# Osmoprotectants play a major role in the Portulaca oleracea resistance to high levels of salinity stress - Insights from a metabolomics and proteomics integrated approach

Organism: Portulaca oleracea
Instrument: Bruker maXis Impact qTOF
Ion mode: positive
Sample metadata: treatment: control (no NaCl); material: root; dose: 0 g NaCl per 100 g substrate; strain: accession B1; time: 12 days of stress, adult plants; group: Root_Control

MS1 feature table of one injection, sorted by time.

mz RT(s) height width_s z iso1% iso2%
811.8 1020 1.6e3 26 - - -
453.8 1021 9.6e2 3 - - -
383.4 1021 1.1e3 12 - - -
868.1 1021 9.5e2 11 - - -
855.7 1021 8.2e2 9 - - -
810.8 1022 2.0e3 15 - - -
837.8 1022 1.7e3 13 - - -
858.7 1022 9.1e2 23 - - -
845.7 1022 8.4e2 7 - - -
307.2 1023 1.9e3 5 - - -
836.8 1023 1.8e3 7 - - -
297.2 1023 9.2e2 12 - - -
329.2 1023 1.5e3 96 - - -
700.8 1023 1.2e3 18 - - -
894.6 1023 8.2e2 5 - - -
301.1 1024 1.0e3 15 - - -
461.4 1024 9.2e2 3 - - -
1013.2 1024 8.8e2 3 - - -
409.4 1024 9.0e2 7 - - -
867.6 1025 9.8e2 20 - - -
797.7 1025 9.1e2 31 - - -
433.3 1025 8.4e2 5 - - -
897.7 1025 9.5e2 5 - - -
857.7 1026 1.3e3 39 - - -
809.6 1026 1.2e3 24 - - -
549.4 1026 1.0e3 15 - - -
780.6 1027 9.2e2 13 - - -
522.6 1028 8.4e2 26 - - -
836.8 1029 2.1e3 5 - - -
297.2 1029 9.0e2 13 - - -
810.7 1029 1.2e3 5 - - -
457.3 1030 2.1e3 165 - - -
902.8 1030 1.6e3 10 - - -
810.1 1030 8.5e2 5 - - -
327.2 1031 1.1e3 4 - - -
922.7 1031 2.3e3 15 - - -
836.8 1031 2.0e3 9 - - -
369.3 1031 1.1e3 8 - - -
907.8 1031 8.3e2 7 - - -
905.8 1032 1.8e3 14 - - -
1012.7 1032 9.1e2 9 - - -
778.2 1032 1.0e3 15 - - -
327.2 1033 9.8e2 2 - - -
285.0 1033 1.2e3 20 - - -
897.7 1033 9.0e2 6 - - -
923.7 1034 1.4e3 19 - - -
720.2 1034 1.0e3 13 - - -
739.5 1034 1.0e3 14 - - -
871.7 1034 8.7e2 4 - - -
315.1 1034 8.4e2 3 - - -
906.8 1035 1.1e3 16 - - -
491.8 1035 1.1e3 26 - - -
869.7 1035 1.0e3 12 - - -
361.0 1035 9.8e2 133 - - -
926.2 1035 8.5e2 16 - - -
362.9 1036 1.2e3 10 - - -
781.1 1036 8.9e2 8 - - -
482.4 1036 8.9e2 12 - - -
327.2 1037 1.5e3 6 - - -
824.8 1037 1.3e3 18 - - -
780.6 1037 1.2e3 8 - - -
839.1 1037 8.3e2 9 - - -
955.2 1037 1.0e3 10 - - -
301.1 1037 9.9e2 7 - - -
867.7 1037 9.2e2 5 - - -
816.9 1037 9.0e2 20 - - -
874.9 1038 1.3e3 8 - - -
883.7 1038 1.3e3 18 - - -
307.2 1038 2.2e3 8 - - -
531.9 1038 8.6e2 5 - - -
356.9 1039 1.1e3 94 - - -
984.2 1039 8.9e2 9 - - -
378.9 1039 8.5e2 36 - - -
926.8 1039 1.0e3 4 - - -
810.1 1039 9.4e2 8 - - -
862.8 1040 2.3e3 20 - - -
810.7 1040 1.5e3 10 - - -
759.2 1040 1.4e3 79 - - -
867.7 1040 8.7e2 17 - - -
868.1 1041 9.8e2 16 - - -
377.3 1041 8.6e2 6 - - -
897.1 1041 8.2e2 13 - - -
381.3 1042 1.2e3 31 - - -
441.3 1042 9.1e2 26 - - -
863.8 1043 1.4e3 15 - - -
367.1 1043 1.2e3 51 - - -
368.4 1043 8.2e2 7 - - -
369.3 1043 1.0e3 11 - - -
758.9 1043 8.7e2 5 - - -
884.7 1044 9.8e2 16 - - -
719.9 1045 1.1e3 10 - - -
307.2 1046 2.1e3 6 - - -
327.2 1046 1.2e3 12 - - -
829.7 1046 9.8e2 10 - - -
339.3 1047 1.4e3 69 - - -
409.4 1047 9.0e2 7 - - -
751.5 1048 9.8e2 9 - - -
810.7 1048 8.5e2 7 - - -
810.1 1049 8.6e2 2 - - -
362.9 1049 1.3e3 13 - - -
